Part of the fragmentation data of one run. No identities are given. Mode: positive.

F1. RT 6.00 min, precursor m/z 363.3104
[363.3108, 100]
[345.2221, 35]
[326.0204, 39]
[324.1151, 30]
[322.1474, 28]
[279.0003, 36]
[235.0873, 33]
[227.2054, 34]
[195.1394, 42]
[189.1131, 30]
[177.1115, 38]
[143.1026, 32]
[133.0877, 34]
[118.0839, 53]
[111.1199, 47]
[107.0809, 44]
[89.0602, 44]
[85.1014, 43]

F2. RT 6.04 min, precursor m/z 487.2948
[442.1925, 16]
[437.1909, 8]
[419.1826, 9]
[408.3393, 42]
[407.3383, 100]
[383.1552, 16]
[367.2810, 13]
[365.1499, 16]
[265.1483, 8]
[257.2443, 11]
[239.1517, 18]
[238.0075, 9]
[205.0980, 8]
[195.1197, 10]
[177.1155, 14]
[133.0880, 16]
[107.9746, 8]
[89.0595, 24]

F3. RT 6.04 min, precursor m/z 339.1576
[339.1594, 100]
[337.1118, 10]
[320.1325, 10]
[319.1505, 9]
[309.1959, 11]
[296.2946, 13]
[292.2654, 19]
[283.1679, 10]
[275.1906, 10]
[223.1737, 10]
[220.9731, 12]
[209.1307, 10]
[207.0149, 9]
[200.0278, 10]
[193.1634, 11]
[151.1161, 9]
[142.9365, 29]
[120.0820, 9]

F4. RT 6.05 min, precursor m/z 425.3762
[425.3778, 24]
[419.1734, 8]
[405.2618, 4]
[389.2529, 6]
[373.1629, 5]
[343.1583, 4]
[324.3160, 8]
[323.3141, 11]
[322.3584, 7]
[322.3110, 100]
[312.2023, 4]
[308.7691, 4]
[261.0647, 5]
[237.1858, 5]
[215.1074, 4]
[123.0796, 5]
[109.1046, 5]
[95.0884, 5]

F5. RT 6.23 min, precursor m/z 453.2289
[453.2299, 100]
[451.3105, 5]
[451.2303, 4]
[450.7286, 5]
[444.2378, 6]
[402.2601, 6]
[381.2061, 5]
[373.2935, 5]
[363.1846, 4]
[309.1285, 5]
[283.2181, 5]
[265.2228, 5]
[259.1676, 4]
[257.2442, 4]
[239.0908, 7]
[188.0992, 4]
[187.0471, 5]
[144.0757, 5]

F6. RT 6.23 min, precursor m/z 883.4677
[883.4686, 100]
[881.4731, 2]
[880.5035, 3]
[880.0259, 2]
[852.6930, 3]
[846.3644, 3]
[796.4213, 2]
[764.5160, 5]
[764.5087, 4]
[763.5150, 14]
[751.3934, 4]
[593.3838, 2]
[518.1152, 2]
[505.1775, 2]
[392.1954, 2]
[254.1460, 2]
[161.0935, 3]
[144.0780, 3]

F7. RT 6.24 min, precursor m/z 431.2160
[431.2166, 100]
[429.4466, 12]
[429.3844, 15]
[429.3244, 35]
[375.2456, 12]
[365.1353, 34]
[361.1729, 12]
[314.0546, 15]
[311.2826, 12]
[310.2853, 19]
[309.2770, 28]
[243.1471, 14]
[225.1462, 14]
[213.1154, 13]
[133.0896, 14]
[122.0199, 14]
[102.0625, 15]
[99.0490, 12]

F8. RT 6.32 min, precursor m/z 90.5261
[90.5234, 42]
[88.3720, 8]
[88.3271, 14]
[88.0244, 100]
[87.9995, 50]
[82.4846, 28]
[79.0164, 64]

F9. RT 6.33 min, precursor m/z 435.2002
[435.2004, 100]
[433.2442, 16]
[433.1614, 18]
[432.7141, 17]
[411.1999, 16]
[410.2279, 16]
[363.1737, 31]
[346.9208, 18]
[346.7392, 18]
[296.1700, 22]
[283.2208, 23]
[232.1271, 24]
[223.0423, 17]
[189.0580, 16]
[187.0330, 19]
[163.0364, 17]
[140.1112, 18]
[117.9626, 17]

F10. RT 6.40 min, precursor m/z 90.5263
[88.0243, 73]
[87.9946, 28]
[82.9064, 5]
[79.0156, 100]

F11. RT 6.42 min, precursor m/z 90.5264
[90.5275, 50]
[88.0220, 100]
[83.2584, 59]
[82.5354, 54]
[79.4583, 12]
[79.0192, 76]

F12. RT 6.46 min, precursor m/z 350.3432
[350.3433, 100]
[307.1516, 7]
[268.2715, 8]
[264.2381, 7]
[259.2026, 7]
[229.1924, 7]
[189.1349, 7]
[182.1473, 8]
[165.1654, 7]
[163.1444, 8]
[159.1190, 8]
[142.9383, 7]
[140.0195, 8]
[125.1348, 8]
[120.0950, 9]
[112.1207, 7]
[97.1056, 7]
[95.0835, 7]

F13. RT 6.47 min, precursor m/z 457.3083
[457.3085, 74]
[455.3186, 50]
[455.2994, 52]
[455.2826, 49]
[395.1754, 100]
[375.2089, 66]
[373.7067, 70]
[333.2016, 64]
[289.1568, 62]
[271.1993, 62]
[253.1821, 77]
[232.1425, 68]
[175.1121, 46]
[175.0778, 51]
[166.0900, 50]
[134.0855, 79]
[133.0851, 64]
[89.0586, 53]

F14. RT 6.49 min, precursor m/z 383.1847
[383.1841, 100]
[381.2363, 9]
[381.2030, 8]
[359.2312, 8]
[345.2297, 10]
[341.2219, 15]
[339.3495, 8]
[338.3500, 12]
[335.1938, 8]
[331.2122, 9]
[324.3249, 26]
[300.9093, 9]
[264.0412, 8]
[198.2361, 9]
[175.0992, 8]
[142.9386, 18]
[125.1305, 8]
[107.0748, 9]

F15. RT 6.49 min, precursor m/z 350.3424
[350.3432, 100]
[334.3163, 12]
[332.2743, 9]
[321.3187, 24]
[297.1031, 9]
[259.2030, 10]
[247.2421, 10]
[210.1883, 10]
[168.1718, 11]
[161.0885, 9]
[154.9345, 12]
[149.1287, 10]
[142.1211, 10]
[137.1054, 10]
[135.0855, 10]
[131.0883, 10]
[115.0906, 9]
[97.0998, 20]

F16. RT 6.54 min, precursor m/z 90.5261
[90.5254, 50]
[88.0233, 100]
[79.0206, 62]

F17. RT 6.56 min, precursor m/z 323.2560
[323.2571, 100]
[315.1486, 9]
[299.8913, 10]
[283.2677, 21]
[265.2711, 18]
[243.0196, 10]
[237.1146, 10]
[237.0410, 10]
[209.1218, 12]
[207.0146, 9]
[206.0679, 12]
[185.1545, 15]
[181.1709, 10]
[170.9939, 10]
[159.0487, 11]
[133.0987, 11]
[127.1554, 11]
[98.0315, 10]

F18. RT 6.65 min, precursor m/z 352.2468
[352.2508, 13]
[350.3428, 18]
[350.3011, 13]
[350.2297, 20]
[306.2371, 12]
[238.1122, 15]
[210.1092, 32]
[195.1202, 11]
[194.1150, 100]
[193.9195, 9]
[193.1105, 22]
[192.0994, 12]
[184.0031, 10]
[165.1141, 90]
[164.1010, 15]
[150.0873, 22]
[136.0728, 13]
[81.0170, 29]

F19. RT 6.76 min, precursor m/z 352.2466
[350.3454, 8]
[350.2686, 22]
[350.2097, 8]
[306.2428, 14]
[305.1182, 9]
[210.1113, 20]
[195.1175, 11]
[194.1158, 96]
[193.1094, 11]
[166.1168, 19]
[165.1129, 100]
[164.1047, 18]
[150.0903, 20]
[136.0725, 9]
[123.0641, 8]
[99.1183, 9]
[94.0256, 9]
[81.0186, 35]

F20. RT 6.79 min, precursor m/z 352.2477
[350.3812, 28]
[350.3364, 28]
[350.2669, 62]
[344.1838, 28]
[333.3113, 26]
[331.3062, 37]
[329.1688, 29]
[324.1868, 27]
[313.1031, 28]
[305.2618, 26]
[304.2589, 44]
[293.2086, 25]
[261.2271, 47]
[210.1040, 28]
[195.1264, 46]
[194.1175, 99]
[165.1125, 100]
[150.0911, 46]

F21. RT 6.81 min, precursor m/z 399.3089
[399.3119, 100]
[397.7093, 4]
[397.2087, 4]
[324.1728, 3]
[320.9630, 4]
[311.3084, 4]
[299.1823, 4]
[291.2696, 4]
[279.1702, 3]
[271.1613, 4]
[180.9597, 3]
[161.0936, 4]
[150.1245, 4]
[143.0147, 5]
[134.0950, 4]
[127.0794, 4]
[113.1326, 4]
[107.0831, 3]

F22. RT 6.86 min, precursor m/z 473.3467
[473.3440, 100]
[471.4156, 5]
[471.3241, 9]
[471.2337, 8]
[406.3316, 6]
[391.3412, 30]
[391.2536, 6]
[352.2498, 5]
[311.2019, 5]
[265.1869, 5]
[240.1212, 4]
[188.0962, 5]
[131.0858, 4]
[127.1577, 4]
[124.9945, 6]
[107.0623, 7]
[102.0644, 6]
[89.0601, 6]

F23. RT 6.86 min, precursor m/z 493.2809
[491.2956, 34]
[490.9704, 33]
[490.3117, 8]
[467.2721, 6]
[455.3124, 6]
[450.4334, 8]
[450.3109, 8]
[429.3265, 6]
[422.2140, 8]
[421.2337, 7]
[414.3256, 57]
[413.3231, 100]
[397.9268, 7]
[361.2147, 13]
[283.1742, 7]
[221.1177, 8]
[210.1072, 7]
[190.0447, 7]

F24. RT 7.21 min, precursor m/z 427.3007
[427.3007, 100]
[425.2655, 12]
[425.2001, 18]
[417.7395, 13]
[395.2717, 14]
[395.2566, 11]
[394.2600, 52]
[329.1866, 18]
[307.1688, 12]
[289.9219, 11]
[276.1516, 11]
[243.1776, 12]
[209.1101, 12]
[177.1117, 13]
[153.1630, 13]
[125.1347, 15]
[90.0696, 13]
[84.0902, 12]

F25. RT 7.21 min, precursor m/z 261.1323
[261.1313, 100]
[228.1329, 9]
[210.1243, 8]
[203.1441, 12]
[190.1378, 9]
[141.0173, 10]

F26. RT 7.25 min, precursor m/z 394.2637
[394.2625, 100]
[392.2859, 6]
[391.2459, 6]
[369.7412, 6]
[355.1620, 6]
[353.2643, 11]
[352.1155, 6]
[350.3401, 6]
[271.1577, 5]
[251.0807, 4]
[227.1273, 10]
[200.9661, 5]
[198.9595, 5]
[152.0643, 6]
[142.9374, 5]
[133.0833, 5]
[133.0551, 5]
[113.0965, 6]

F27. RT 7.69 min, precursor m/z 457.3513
[457.3512, 100]
[455.3359, 23]
[454.3198, 1]
[454.2520, 1]
[445.2746, 1]
[411.9196, 2]
[376.0711, 2]
[375.3471, 1]
[299.2647, 1]
[299.1924, 1]
[259.0587, 1]
[255.1528, 1]
[222.1580, 1]
[191.1852, 1]
[166.0928, 1]
[157.0822, 1]
[151.0965, 2]
[133.0861, 2]

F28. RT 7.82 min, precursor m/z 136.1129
[136.1132, 100]
[132.0401, 4]
[131.1337, 5]
[121.0899, 5]
[108.0428, 3]

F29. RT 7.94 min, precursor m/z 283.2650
[283.2666, 55]
[266.2545, 57]
[265.2507, 100]
[247.2432, 55]
[227.2012, 27]
[213.1859, 35]
[199.1617, 34]
[185.1566, 25]
[177.1632, 45]
[167.1473, 34]
[163.1523, 40]
[149.1337, 52]
[139.1113, 41]
[125.1026, 36]
[121.1013, 36]
[115.0757, 41]
[109.1004, 35]
[97.1012, 37]

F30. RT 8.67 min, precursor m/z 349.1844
[349.1859, 100]
[347.2901, 10]
[334.0906, 9]
[321.3159, 5]
[315.3151, 8]
[309.9908, 2]
[303.2510, 4]
[293.1405, 7]
[257.7503, 1]
[233.2297, 6]
[227.8599, 3]
[221.2246, 5]
[198.1828, 5]
[189.9956, 8]
[95.0826, 4]

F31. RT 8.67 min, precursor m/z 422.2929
[422.2930, 100]
[384.3602, 20]
[381.2956, 17]
[376.3242, 16]
[350.3404, 17]
[349.3279, 10]
[321.1589, 13]
[320.2964, 13]
[297.2060, 16]
[242.2821, 14]
[226.9547, 12]
[217.1115, 14]
[216.9297, 23]
[169.0970, 18]
[133.0805, 17]
[109.0984, 17]
[90.9768, 12]

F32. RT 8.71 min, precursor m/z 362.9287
[361.3548, 6]
[361.2337, 14]
[268.2911, 10]
[242.0434, 9]
[232.0244, 7]
[231.0614, 5]
[227.9529, 12]
[226.9534, 100]
[225.8723, 12]
[158.9646, 48]
[158.9283, 14]
[109.1004, 9]
[92.9022, 5]
[90.9745, 35]

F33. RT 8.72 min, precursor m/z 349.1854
[349.1831, 100]
[347.2847, 7]
[334.3123, 6]
[333.3170, 7]
[331.1829, 5]
[321.3086, 5]
[317.2828, 6]
[316.2980, 6]
[305.2712, 5]
[304.2636, 6]
[303.2022, 5]
[245.2337, 6]
[235.2093, 7]
[235.0170, 9]
[219.9268, 7]
[163.1104, 6]
[142.1590, 8]
[128.1449, 11]

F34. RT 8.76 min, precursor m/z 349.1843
[349.1872, 100]
[347.6710, 3]
[347.2296, 12]
[347.1591, 4]
[346.1438, 4]
[304.2590, 5]
[292.2656, 6]
[263.1656, 6]
[226.1628, 7]
[223.1976, 5]
[222.1937, 5]
[135.1202, 6]
[133.1058, 6]
[111.8913, 7]

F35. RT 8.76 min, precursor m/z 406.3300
[406.3309, 100]
[402.2946, 4]
[391.1795, 15]
[367.2240, 17]
[364.8442, 12]
[363.1470, 7]
[362.3245, 15]
[361.3229, 18]
[360.3191, 28]
[347.3149, 11]
[346.2957, 20]
[270.9712, 11]
[222.0247, 14]
[214.2036, 20]
[200.9522, 13]
[182.2363, 2]
[121.0984, 18]

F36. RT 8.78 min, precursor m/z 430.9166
[429.3404, 13]
[429.2770, 13]
[429.2281, 20]
[428.7288, 14]
[385.2576, 16]
[364.9293, 14]
[363.9355, 14]
[362.9238, 14]
[228.9618, 12]
[227.9557, 16]
[226.9513, 100]
[217.0965, 21]
[159.9672, 12]
[158.9608, 33]
[141.0883, 13]
[90.9767, 34]
[83.0859, 13]
[81.0683, 14]

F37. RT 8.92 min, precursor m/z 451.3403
[451.3390, 100]
[449.3368, 17]
[449.2693, 35]
[449.2244, 24]
[449.1974, 16]
[446.1236, 17]
[418.8030, 16]
[407.3441, 26]
[393.2251, 17]
[386.6780, 16]
[383.1830, 27]
[381.2976, 24]
[257.2171, 18]
[246.1138, 31]
[177.0508, 15]
[158.9687, 7]
[90.9777, 56]

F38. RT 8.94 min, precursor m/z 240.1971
[240.1971, 100]
[214.8010, 10]
[198.1920, 13]
[170.2142, 4]
[170.1181, 13]
[152.1085, 12]
[143.1265, 11]
[95.0864, 12]
[93.8639, 1]
[90.9768, 10]

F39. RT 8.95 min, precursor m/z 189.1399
[189.1405, 100]
[163.1359, 11]
[149.1227, 30]
[147.9256, 12]
[135.0993, 13]
[132.9841, 4]
[108.9031, 10]
[106.8978, 12]

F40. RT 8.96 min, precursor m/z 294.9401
[281.6960, 23]
[245.7794, 15]
[232.7828, 15]
[228.9515, 23]
[227.9633, 45]
[226.9531, 47]
[177.0505, 13]
[159.0487, 4]
[158.9662, 100]
[118.0211, 11]
[109.0962, 19]
[90.9771, 36]

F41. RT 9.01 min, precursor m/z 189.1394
[189.1371, 100]
[175.9398, 12]
[174.1230, 19]
[160.1069, 17]
[149.1429, 10]
[149.1230, 32]
[129.9874, 16]
[107.9660, 17]

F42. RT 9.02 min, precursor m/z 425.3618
[423.3756, 28]
[423.3192, 47]
[423.2118, 100]
[422.4711, 41]
[354.8988, 41]
[342.2841, 36]
[324.3258, 53]
[322.9545, 32]
[322.3075, 62]
[310.8491, 36]
[220.1714, 31]
[180.8922, 46]
[158.9607, 72]
[131.0423, 28]
[90.9765, 46]

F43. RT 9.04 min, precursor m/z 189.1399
[189.1404, 100]
[175.9425, 12]
[174.1100, 21]
[150.1233, 18]
[149.1209, 26]
[147.9297, 25]
[88.8836, 14]

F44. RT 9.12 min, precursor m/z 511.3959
[511.3978, 100]
[509.8398, 6]
[509.3411, 6]
[508.8068, 5]
[480.2065, 6]
[441.2961, 6]
[425.2210, 5]
[415.6598, 5]
[406.3317, 4]
[381.1902, 6]
[377.3184, 6]
[376.8430, 5]
[360.9387, 5]
[359.9676, 6]
[287.2007, 5]
[246.1258, 4]
[158.9609, 7]
[90.9748, 5]

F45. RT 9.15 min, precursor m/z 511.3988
[511.3926, 100]
[509.7860, 22]
[509.3413, 18]
[509.2604, 14]
[485.8316, 15]
[479.3436, 13]
[475.3129, 13]
[441.3479, 22]
[441.3029, 17]
[407.3434, 18]
[378.9052, 21]
[361.0446, 18]
[344.2502, 14]
[308.9927, 14]
[308.1537, 17]
[226.9504, 17]
[142.9383, 16]
[90.9786, 20]

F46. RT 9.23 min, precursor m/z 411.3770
[411.3781, 96]
[409.3861, 28]
[378.2078, 29]
[376.3273, 100]
[367.3618, 46]
[359.3107, 31]
[349.3235, 46]
[341.2754, 28]
[338.3510, 42]
[266.2281, 26]
[196.2065, 26]
[170.1475, 26]
[168.1405, 28]
[162.9654, 33]
[149.1382, 30]
[143.1239, 28]
[135.1176, 29]
[107.0808, 27]

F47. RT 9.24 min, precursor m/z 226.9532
[226.9544, 6]
[199.1082, 6]
[184.1998, 7]
[163.9680, 6]
[159.9687, 11]
[158.9659, 64]
[158.9333, 4]
[142.9907, 7]
[142.1613, 5]
[142.1233, 7]
[127.9737, 6]
[117.9755, 4]
[116.9770, 9]
[108.9902, 7]
[91.9779, 4]
[90.9766, 100]

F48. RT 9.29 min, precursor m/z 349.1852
[349.1857, 100]
[322.3156, 3]
[321.3266, 3]
[308.8217, 3]
[304.1806, 3]
[303.0363, 3]
[267.7017, 5]
[263.0945, 5]
[203.1332, 6]
[195.1713, 6]
[152.1626, 6]
[151.1112, 4]
[149.1312, 5]
[126.1031, 6]
[121.0956, 5]
[111.1158, 5]
[109.1088, 4]
[97.0998, 5]

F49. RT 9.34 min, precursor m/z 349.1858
[349.1852, 100]
[347.1641, 4]
[335.3284, 4]
[321.3156, 4]
[304.2653, 3]
[303.2993, 1]
[280.9951, 4]
[199.0550, 1]
[195.1183, 6]
[175.1412, 3]
[168.1458, 4]
[164.1542, 5]
[121.1004, 5]

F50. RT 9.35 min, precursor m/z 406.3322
[406.3311, 100]
[401.7834, 7]
[379.7347, 5]
[376.3141, 7]
[361.3437, 9]
[360.3266, 32]
[359.2620, 3]
[342.8448, 6]
[336.9193, 14]
[315.8912, 7]
[311.1516, 6]
[292.0952, 10]
[280.9851, 3]
[184.9137, 3]
[145.0256, 10]
[129.9876, 9]
[123.1635, 1]
[90.9824, 12]

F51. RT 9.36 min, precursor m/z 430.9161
[429.3026, 7]
[429.2393, 8]
[428.7212, 11]
[428.3463, 8]
[388.3425, 8]
[362.9154, 8]
[322.1619, 8]
[311.9984, 8]
[295.0929, 8]
[294.9387, 8]
[226.9532, 100]
[195.1129, 8]
[164.1416, 10]
[158.9635, 47]
[136.1121, 9]
[129.9900, 11]
[90.9787, 14]
[88.9551, 7]

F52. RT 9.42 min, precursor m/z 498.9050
[496.8161, 11]
[496.3194, 8]
[457.3408, 7]
[456.3242, 11]
[434.3187, 8]
[431.9289, 8]
[362.9288, 25]
[330.8789, 7]
[298.2773, 8]
[294.9456, 19]
[228.9577, 12]
[227.9689, 8]
[226.9925, 7]
[226.9511, 100]
[161.0707, 8]
[158.9651, 32]
[120.9647, 11]
[90.9765, 25]

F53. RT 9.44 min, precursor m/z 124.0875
[124.0896, 100]
[105.9533, 16]
[82.0299, 20]

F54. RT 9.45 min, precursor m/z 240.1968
[240.1974, 100]
[226.8575, 2]
[226.2224, 3]
[226.1656, 3]
[181.1603, 13]
[166.1235, 8]
[152.1330, 16]
[95.0844, 16]

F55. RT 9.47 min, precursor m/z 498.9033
[497.3797, 18]
[496.8251, 16]
[439.3185, 11]
[432.8311, 18]
[429.2940, 11]
[365.0379, 16]
[362.9275, 48]
[362.6993, 14]
[298.2911, 15]
[295.0894, 15]
[294.9355, 25]
[229.2349, 12]
[227.9523, 14]
[226.9536, 100]
[217.1291, 16]
[158.9643, 36]
[115.8733, 19]
[90.9764, 39]

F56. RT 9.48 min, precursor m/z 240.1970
[240.1961, 100]
[210.1248, 8]
[206.1053, 7]
[181.2354, 3]
[181.1645, 7]
[163.1384, 12]
[158.9661, 11]
[125.0971, 8]

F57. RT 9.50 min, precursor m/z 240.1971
[240.1976, 100]
[212.1140, 5]
[180.1704, 10]
[158.9709, 10]
[152.1108, 8]
[133.0849, 7]
[91.0374, 4]
[90.9785, 13]
[89.0601, 9]

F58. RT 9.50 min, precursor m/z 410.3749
[410.3737, 100]
[408.3383, 19]
[393.3489, 16]
[377.3253, 27]
[376.3192, 31]
[358.2966, 20]
[348.3244, 18]
[270.2733, 21]
[243.9450, 16]
[237.2126, 18]
[208.9577, 18]
[175.1410, 19]
[170.8429, 18]
[161.1286, 16]
[142.1185, 19]
[100.0796, 19]
[97.1036, 21]
[93.0710, 20]

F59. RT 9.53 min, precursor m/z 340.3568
[340.3548, 100]
[338.3560, 11]
[294.2689, 15]
[227.1271, 15]
[205.0919, 10]
[200.2132, 17]
[193.1935, 16]
[139.1494, 14]
[111.1176, 17]
[102.0925, 25]
[101.8755, 2]
[98.1004, 20]
[90.9747, 18]

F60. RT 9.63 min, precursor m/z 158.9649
[145.9737, 7]
[117.9779, 9]
[91.9894, 19]
[91.0982, 6]
[91.0735, 8]
[90.9769, 100]
[90.8913, 9]

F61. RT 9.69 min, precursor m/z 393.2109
[393.2113, 100]
[391.2188, 13]
[366.1454, 19]
[348.2723, 14]
[333.2000, 14]
[303.1194, 8]
[265.9565, 13]
[260.7176, 3]
[257.9325, 10]
[226.9582, 12]
[189.1626, 2]
[90.9768, 17]

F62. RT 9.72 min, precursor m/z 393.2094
[393.2125, 100]
[391.3218, 4]
[373.1867, 5]
[366.3174, 10]
[271.9619, 15]
[265.9629, 15]
[235.2588, 6]
[226.9545, 10]
[216.9272, 10]

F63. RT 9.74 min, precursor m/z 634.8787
[632.7625, 26]
[632.4385, 76]
[632.2726, 30]
[631.9374, 78]
[631.4416, 100]
[630.2418, 28]
[590.3972, 29]
[587.4222, 37]
[498.8965, 37]
[458.7983, 26]
[430.9138, 62]
[362.9261, 74]
[295.1582, 27]
[294.9319, 29]
[226.9503, 72]
[173.0800, 28]
[158.9634, 83]
[157.1623, 25]

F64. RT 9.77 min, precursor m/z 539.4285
[539.4271, 100]
[537.3539, 8]
[536.6057, 9]
[536.3522, 8]
[522.4683, 8]
[430.9324, 8]
[424.8724, 8]
[404.9336, 10]
[401.9389, 9]
[337.9344, 14]
[336.9314, 10]
[266.9669, 10]
[265.9606, 9]
[216.9178, 10]
[200.9530, 14]
[186.8945, 7]
[132.9840, 8]
[129.9876, 11]

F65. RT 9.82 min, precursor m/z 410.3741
[410.3730, 100]
[394.3473, 14]
[393.3495, 23]
[377.3231, 18]
[376.3211, 38]
[358.3066, 20]
[348.3211, 16]
[338.3456, 22]
[321.3076, 13]
[315.3034, 13]
[278.2474, 13]
[254.2530, 15]
[252.2229, 13]
[220.2126, 13]
[161.1359, 13]
[126.0936, 12]
[111.0797, 12]
[90.9803, 12]

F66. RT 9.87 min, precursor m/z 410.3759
[410.3772, 100]
[394.3490, 10]
[377.3287, 12]
[376.3211, 44]
[350.3495, 7]
[349.3333, 8]
[339.3484, 8]
[338.3405, 7]
[333.3182, 17]
[321.3149, 13]
[320.3026, 7]
[303.3032, 11]
[237.2162, 8]
[230.9437, 8]
[184.1704, 7]
[125.1306, 7]
[97.0646, 9]
[95.0915, 7]

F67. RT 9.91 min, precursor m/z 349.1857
[349.1835, 100]
[347.1549, 5]
[321.3237, 6]
[320.3140, 7]
[302.2397, 6]
[302.1809, 6]
[284.9421, 10]
[266.1440, 5]
[240.0505, 6]
[225.2029, 6]
[224.1968, 7]
[219.2043, 3]
[216.8153, 6]
[197.9726, 4]
[196.1649, 6]
[185.1980, 5]
[174.9410, 7]
[128.1089, 5]

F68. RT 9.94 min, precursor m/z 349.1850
[349.1850, 100]
[347.2067, 6]
[347.1548, 13]
[322.3222, 10]
[321.3119, 4]
[307.2144, 13]
[304.2912, 10]
[304.2669, 14]
[289.1635, 10]
[265.9328, 2]
[260.1487, 9]
[242.0526, 11]
[241.0504, 11]
[240.0565, 10]
[238.9107, 5]
[161.1287, 13]
[99.0846, 16]
[95.0863, 16]

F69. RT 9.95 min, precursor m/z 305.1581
[305.1573, 100]
[300.0358, 7]
[276.1615, 6]
[263.2166, 3]
[260.8841, 5]
[258.9397, 7]
[256.9611, 8]
[256.2757, 1]
[238.9052, 6]
[232.9314, 4]
[194.9068, 5]
[124.8699, 1]
[107.9661, 5]
[91.0620, 3]
[90.9761, 11]

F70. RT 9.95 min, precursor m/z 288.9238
[284.8812, 24]
[282.9095, 22]
[275.1438, 15]
[275.0316, 19]
[255.9094, 15]
[254.8598, 29]
[233.0904, 28]
[231.8392, 21]
[224.9069, 15]
[220.9342, 100]
[219.9265, 23]
[206.1534, 13]
[193.0302, 15]
[185.0487, 22]
[158.9632, 13]
[136.0840, 25]
[91.9759, 31]
[90.9776, 88]

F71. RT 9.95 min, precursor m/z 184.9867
[184.9875, 18]
[162.9713, 16]
[161.9708, 100]
[151.9880, 14]
[145.9545, 27]
[143.9587, 86]
[142.9786, 14]
[140.9933, 31]
[139.9857, 21]
[127.9756, 42]
[126.9717, 29]
[119.9727, 14]
[118.9612, 14]
[117.9777, 28]
[116.9704, 34]
[115.9652, 20]
[102.9732, 14]
[84.9590, 32]

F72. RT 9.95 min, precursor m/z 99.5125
[97.0251, 67]
[97.0102, 100]
[88.9323, 19]
[88.0261, 49]
[88.0058, 45]
[74.9349, 29]

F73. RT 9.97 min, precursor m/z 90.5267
[89.0233, 9]
[88.0230, 100]
[88.0052, 15]
[79.9950, 7]
[79.0927, 4]
[79.0180, 55]
[77.9962, 7]

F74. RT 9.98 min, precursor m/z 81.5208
[79.8847, 4]
[79.0175, 100]

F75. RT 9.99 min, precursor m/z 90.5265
[89.0245, 4]
[89.0012, 6]
[88.0239, 100]
[88.0040, 17]
[87.9219, 6]
[87.0043, 7]
[82.0209, 5]
[81.9609, 4]
[80.0341, 6]
[79.9967, 6]
[79.0181, 78]
[77.9979, 6]

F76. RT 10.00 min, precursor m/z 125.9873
[125.9869, 15]
[116.9727, 8]
[115.9590, 6]
[111.9965, 8]
[108.9113, 6]
[102.9690, 13]
[102.0263, 8]
[89.9357, 7]
[85.9622, 7]
[84.9597, 100]

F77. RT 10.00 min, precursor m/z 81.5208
[79.0177, 100]

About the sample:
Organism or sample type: Homo sapiens
Acquired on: maXis
Material: hand skin swab
Time: 4 months after first collection (Time2)
Method: maXis Impact, ESI positive
Extract: ethanol-water (1:1)
Data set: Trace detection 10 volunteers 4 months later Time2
